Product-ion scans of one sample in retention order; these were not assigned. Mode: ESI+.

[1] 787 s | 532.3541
431.3468[6]; 432.2856[21]; 487.5556[18];
488.3839[100]

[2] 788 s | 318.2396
263.0465[25]; 318.2397[100]

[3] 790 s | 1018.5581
401.2963[6]; 529.3395[5]; 601.4800[5];
729.7647[3]; 929.5177[13]; 1001.5700[100]

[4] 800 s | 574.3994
277.2050[17]; 281.1637[18]; 331.3850[23];
355.3491[16]; 427.3745[23]; 444.2681[16];
463.4492[19]; 466.3224[15]; 487.4083[51];
490.3522[86]; 514.3617[22]; 516.4104[21];
529.5800[32]; 531.2189[19]; 538.4641[47];
539.4595[36]; 556.3701[100]; 557.2275[57]

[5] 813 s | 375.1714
263.0464[45]; 319.1087[100]; 375.1715[57]

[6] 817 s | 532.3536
319.1089[4]; 375.1717[100]; 431.2338[86];
487.2966[34]; 532.3540[5]

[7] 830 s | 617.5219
314.1813[16]; 321.2920[23]; 449.4856[16];
470.3065[16]; 482.5665[22]; 506.4648[19];
517.4384[23]; 531.7571[36]; 532.3762[22];
533.2948[25]; 541.5452[18]; 556.2229[18];
558.5167[19]; 559.3466[33]; 574.2597[16];
599.4749[100]; 600.9280[21]; 601.6978[20]

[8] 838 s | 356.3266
165.0027[17]; 169.0884[12]; 226.0717[13];
259.1432[17]; 267.0158[20]; 268.0988[21];
269.0315[15]; 274.9348[19]; 284.2848[27];
286.0950[16]; 292.0050[15]; 297.2029[23];
310.7177[16]; 313.1497[17]; 318.3539[24];
320.3482[36]; 338.3457[100]; 339.2505[58]

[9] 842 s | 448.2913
141.1454[5]; 289.8869[5]; 344.1276[3];
389.1582[3]; 390.1930[100]; 404.2715[6];
430.4271[9]; 431.3103[8]; 432.1277[12]

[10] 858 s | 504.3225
111.0841[5]; 124.9599[4]; 128.9529[11];
149.1653[4]; 264.1405[4]; 278.9486[4];
287.2960[4]; 319.1084[13]; 375.1713[100];
426.2385[4]; 431.2324[16]; 437.6646[5];
448.1098[4]

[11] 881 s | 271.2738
111.8959[37]; 128.9538[88]; 144.0786[40];
186.9126[100]

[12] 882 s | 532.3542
319.1082[4]; 375.1713[100]; 431.2336[91];
487.2961[26]; 532.3543[6]

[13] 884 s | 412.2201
164.9202[12]; 257.0894[4]; 298.0806[3];
313.1519[19]; 355.1497[100]; 356.1574[72];
412.2197[39]

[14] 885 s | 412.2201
313.0687[7]; 355.1696[33]; 356.1674[100];
357.2285[18]; 369.2611[14]; 370.2830[3];
394.2679[10]; 395.2581[9]

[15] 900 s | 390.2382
220.2114[4]; 306.1700[100]; 307.2480[29];
346.2249[6]; 372.3062[7]; 373.2650[12]

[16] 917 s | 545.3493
184.0985[55]; 208.0741[18]; 266.2017[10];
291.1620[16]; 307.1995[11]; 325.1104[11];
343.2525[11]; 350.2917[11]; 459.2783[12];
460.1993[18]; 485.2596[20]; 486.1239[11];
504.1606[20]; 527.5198[100]; 528.5248[28];
529.3452[14]; 536.4625[12]; 537.3727[14]

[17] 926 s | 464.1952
94.9345[25]; 116.9140[27]; 128.9534[57];
250.0457[28]; 259.2508[24]; 270.3287[25];
330.3099[25]; 339.9161[25]; 407.0940[38];
408.1042[100]

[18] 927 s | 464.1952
407.1518[9]; 408.1365[18]; 419.3151[3];
447.2483[100]

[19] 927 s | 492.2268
161.0359[25]; 179.0458[4]; 259.0120[9];
335.0433[31]; 391.1062[100]; 447.1686[90]

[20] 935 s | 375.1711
263.0464[44]; 319.1088[100]; 375.1716[57]

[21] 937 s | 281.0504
109.0813[4]; 123.1038[6]; 141.1342[4];
163.0704[4]; 165.0600[4]; 166.1901[8];
171.1991[4]; 179.0284[5]; 180.2061[7];
221.1057[7]; 223.1873[7]; 225.2581[5];
235.2005[4]; 245.1927[32]; 246.2006[36];
263.2079[100]; 264.2263[90]; 264.8578[4]

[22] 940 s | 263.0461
95.0281[5]; 109.0846[4]; 121.1103[3];
123.0543[8]; 135.0880[5]; 137.1458[3];
148.9965[13]; 163.0770[7]; 165.1616[5];
175.0534[9]; 179.2061[5]; 189.2372[5];
207.1737[4]; 219.0903[3]; 245.1567[100];
246.1502[3]

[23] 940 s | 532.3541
319.1089[3]; 375.1717[100]; 431.2339[88];
487.2967[31]; 532.3549[5]

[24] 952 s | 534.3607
319.1096[5]; 320.1125[12]; 321.1155[8];
375.1707[21]; 376.1750[80]; 377.1779[100];
432.2373[16]; 433.2404[35]; 489.3024[6]

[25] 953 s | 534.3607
432.3135[7]; 433.2781[15]; 488.4393[17];
489.3407[100]

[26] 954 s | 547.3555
486.5948[9]; 487.3403[100]; 488.4204[7];
505.2641[26]; 529.3975[14]; 530.4228[78]

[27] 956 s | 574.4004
261.2445[22]; 291.1538[13]; 386.3600[17];
389.3499[49]; 403.4963[29]; 476.3324[13];
486.7256[30]; 487.4687[31]; 493.5480[13];
514.7957[24]; 515.7040[14]; 516.5712[20];
529.4587[100]; 538.4723[16]; 556.3815[61];
557.3725[48]; 560.2277[14]; 565.6880[30]

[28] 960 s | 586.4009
123.0922[10]; 337.3208[17]; 381.3390[8];
436.8546[22]; 438.0974[8]; 523.3933[17];
525.2678[18]; 526.3339[10]; 527.2881[10];
528.3414[20]; 529.1303[8]; 530.4626[11];
541.3871[19]; 547.3580[9]; 568.3718[30];
569.5101[100]; 570.4507[12]; 577.7792[19]

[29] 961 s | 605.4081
135.0302[3]; 265.1773[23]; 267.2357[10];
306.9449[4]; 521.2930[5]; 542.3842[5];
546.4304[21]; 547.4462[100]; 548.3975[3];
549.5941[4]; 587.4937[7]

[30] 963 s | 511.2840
174.0272[15]; 368.3629[13]; 379.3994[16];
409.2484[14]; 426.1308[22]; 427.3611[18];
436.8914[26]; 452.2389[13]; 453.3752[49];
454.4970[38]; 465.4526[13]; 467.2994[12];
475.3767[17]; 492.7559[15]; 493.4428[100];
494.4153[36]; 502.8787[55]; 503.5412[22]

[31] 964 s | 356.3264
128.9537[5]; 266.9990[3]; 267.9982[7];
268.9950[5]; 285.0085[4]; 286.0094[11];
287.0071[6]; 320.2556[100]

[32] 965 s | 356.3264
267.9382[3]; 320.2940[100]; 321.2922[11];
338.3334[3]; 339.3804[6]

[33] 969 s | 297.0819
91.0351[4]; 141.1375[4]; 167.1034[3];
181.1101[14]; 193.1544[5]; 205.1720[13];
219.1116[90]; 237.1800[5]; 251.1980[5];
261.3173[5]; 279.2230[45]; 280.2928[24];
281.0540[100]

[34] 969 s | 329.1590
98.9838[94]; 128.9534[14]; 164.9190[5];
174.9920[10]; 186.9094[8]; 187.1119[100];
226.8858[42]; 268.2631[24]; 269.1912[20];
278.0493[6]; 289.0074[6]

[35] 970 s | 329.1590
175.0151[15]; 184.9164[7]; 187.1242[64];
199.1221[6]; 213.0271[34]; 217.0291[20];
227.1872[11]; 245.0077[7]; 247.1804[6];
251.0093[49]; 253.0489[92]; 255.1962[9];
259.1774[9]; 268.3355[39]; 269.1764[70];
273.0761[100]; 311.2154[40]; 312.1631[11]

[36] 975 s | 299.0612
186.1793[3]; 199.0948[5]; 246.2015[13];
264.2328[45]; 281.2596[59]; 282.2730[100];
283.0843[13]

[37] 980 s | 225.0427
105.0337[16]; 166.9572[100]; 184.8888[20];
184.9756[7]; 209.0288[35]; 216.2116[7];
221.8831[8]

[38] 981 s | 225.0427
71.0788[4]; 94.9775[6]; 97.0897[6];
115.0669[4]; 121.0413[3]; 123.1548[11];
153.0963[4]; 165.1159[5]; 167.1279[5];
169.0728[4]; 183.1371[8]; 189.1420[4];
193.2442[5]; 197.1407[7]; 207.1704[100];
208.2297[13]; 209.0862[47]; 210.9906[8]

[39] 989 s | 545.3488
104.1066[41]; 105.1102[10]; 167.9795[24];
184.0731[100]; 185.0767[17]; 185.9899[7];
287.1827[3]; 485.2036[29]; 490.3676[4];
503.2155[9]; 527.3358[9]

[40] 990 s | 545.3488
167.9317[4]; 184.0716[15]; 185.0929[6];
207.9600[5]; 441.3488[10]; 459.3669[6];
485.2619[100]; 500.7820[3]; 527.4163[66];
528.3345[14]; 537.2807[4]

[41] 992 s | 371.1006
116.9675[8]; 128.9535[6]; 149.0448[6];
195.0360[50]; 266.9987[64]; 268.9459[4];
281.0508[10]; 285.0094[100]; 299.0602[8];
339.0338[4]; 355.0695[79]

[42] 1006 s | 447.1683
141.0636[17]; 177.1664[4]; 215.1993[9];
223.0336[11]; 258.9955[13]; 271.2853[17];
279.1891[8]; 289.2906[19]; 307.2373[7];
335.1891[75]; 391.1611[100]; 392.2565[5];
429.3655[10]; 430.3198[4]; 431.1409[16]

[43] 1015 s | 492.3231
195.0947[5]; 223.1040[5]; 254.0104[6];
336.2749[6]; 373.0335[5]; 375.2384[5];
380.4021[20]; 405.3932[4]; 407.7263[9];
425.2631[5]; 429.1776[8]; 433.0437[5];
445.4051[8]; 447.2429[75]; 456.2160[8];
474.3062[37]; 475.3011[100]; 483.7529[17]

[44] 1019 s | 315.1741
116.9893[100]; 193.0325[14]; 194.9843[5];
297.1096[10]

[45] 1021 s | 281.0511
135.1582[5]; 139.1074[6]; 149.1187[4];
164.0970[3]; 165.1168[4]; 166.2165[4];
169.1173[3]; 171.1657[5]; 181.2262[3];
207.1487[5]; 221.1956[10]; 223.1463[10];
235.2503[5]; 245.2901[23]; 246.2205[36];
263.1820[80]; 264.3136[100]

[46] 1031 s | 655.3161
181.0260[7]; 283.1092[8]; 313.1199[22];
369.1819[40]; 487.1280[9]; 543.1902[92];
599.2523[100]; 655.3148[34]

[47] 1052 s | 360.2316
121.0151[11]; 148.9347[18]; 156.0624[15];
183.0985[10]; 232.0116[12]; 245.0200[12];
274.9402[100]; 276.1305[39]; 282.0868[9];
286.1944[20]; 294.0168[23]; 315.3512[45];
317.1525[21]; 318.8951[25]; 331.2960[11];
332.1993[28]; 342.2887[81]; 343.3358[44]

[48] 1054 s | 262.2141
104.9922[1]; 164.9204[1]; 190.8794[1];
190.9625[1]; 222.1148[1]; 259.0802[1];
262.2137[100]

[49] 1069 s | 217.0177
105.1254[4]; 109.0723[4]; 115.1565[8];
119.1310[4]; 129.0407[11]; 133.0581[19];
135.1522[19]; 143.0323[6]; 147.0060[27];
155.0043[80]; 156.9954[63]; 157.9066[7];
161.1303[28]; 173.0806[100]; 175.0578[18];
189.1183[14]; 199.1386[73]; 199.9811[5]

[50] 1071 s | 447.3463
85.1132[31]; 99.0779[20]; 141.0440[93];
209.0957[9]; 289.1700[100]; 307.2447[36];
309.1411[12]; 327.1623[47]; 335.2995[9];
387.2315[27]; 388.1904[21]; 391.1623[26];
403.4411[11]; 404.3220[12]; 429.3102[62];
430.4419[33]; 431.1787[97]; 439.0186[21]

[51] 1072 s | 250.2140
111.8733[1]; 164.9204[3]; 205.0197[1];
223.9771[2]; 233.1935[1]; 241.9872[11];
250.2137[100]

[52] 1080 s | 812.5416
207.9366[36]; 454.3555[5]; 605.6914[24];
627.6531[100]; 628.6909[3]; 714.7040[20];
715.6277[4]; 725.6478[39]; 726.6059[4]

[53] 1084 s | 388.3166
164.1820[13]; 169.0963[14]; 177.1261[8];
246.2173[11]; 254.9689[12]; 261.1635[7];
303.0194[12]; 304.0385[27]; 325.0460[22];
328.2023[12]; 329.0617[14]; 331.1322[10];
332.1237[16]; 343.3134[50]; 347.2239[17];
362.0210[9]; 370.3757[29]; 371.3334[100]

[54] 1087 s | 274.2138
107.9060[3]; 128.9534[70]; 141.8418[3];
179.0259[3]; 196.1118[18]; 234.9160[4];
274.2135[100]

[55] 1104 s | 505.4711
122.9801[8]; 153.0559[7]; 163.1753[7];
278.3233[35]; 363.3357[8]; 364.4084[81];
416.9044[13]; 421.3673[9]; 443.8548[7];
445.2068[12]; 446.3319[11]; 460.4027[11];
462.1657[10]; 463.0882[9]; 487.4693[93];
488.4197[100]; 489.2800[8]; 496.5828[18]

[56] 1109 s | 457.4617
228.1793[57]; 229.1729[100]; 230.1827[51];
439.4293[4]

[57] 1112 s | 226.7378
114.0635[3]; 128.0131[3]; 135.0727[5];
142.1800[3]; 156.1678[6]; 191.1225[37];
192.1560[9]; 208.2141[7]; 209.1306[100];
210.1591[15]

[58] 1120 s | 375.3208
93.1275[10]; 128.9534[52]; 224.9426[11];
244.2389[11]; 306.2249[12]; 314.7513[11];
316.1939[100]; 319.1083[36]

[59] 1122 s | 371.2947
116.9679[12]; 128.9533[3]; 135.1165[3];
195.0358[100]; 196.0393[5]; 235.1693[3];
261.1833[4]; 268.9496[6]; 285.0068[3];
310.9962[8]; 329.0071[8]; 339.2679[5];
355.0690[4]; 371.2940[79]

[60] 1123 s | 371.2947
129.0188[14]; 195.0571[31]; 215.1686[17];
228.9623[21]; 235.0662[32]; 243.2931[30];
249.1838[21]; 259.2372[24]; 261.1833[18];
289.2068[21]; 311.3012[22]; 312.2294[13];
325.1466[13]; 329.0553[55]; 339.3103[42];
353.1935[44]; 354.1992[20]; 355.0811[100]

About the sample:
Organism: Homo sapiens
Instrument: LTQ Orbitrap Velos
Sample: material: Calu-3 2B4 cells; method: lipidomics, positive mode; time: 7 hours; treatment: icMERS-CoV infection
Study: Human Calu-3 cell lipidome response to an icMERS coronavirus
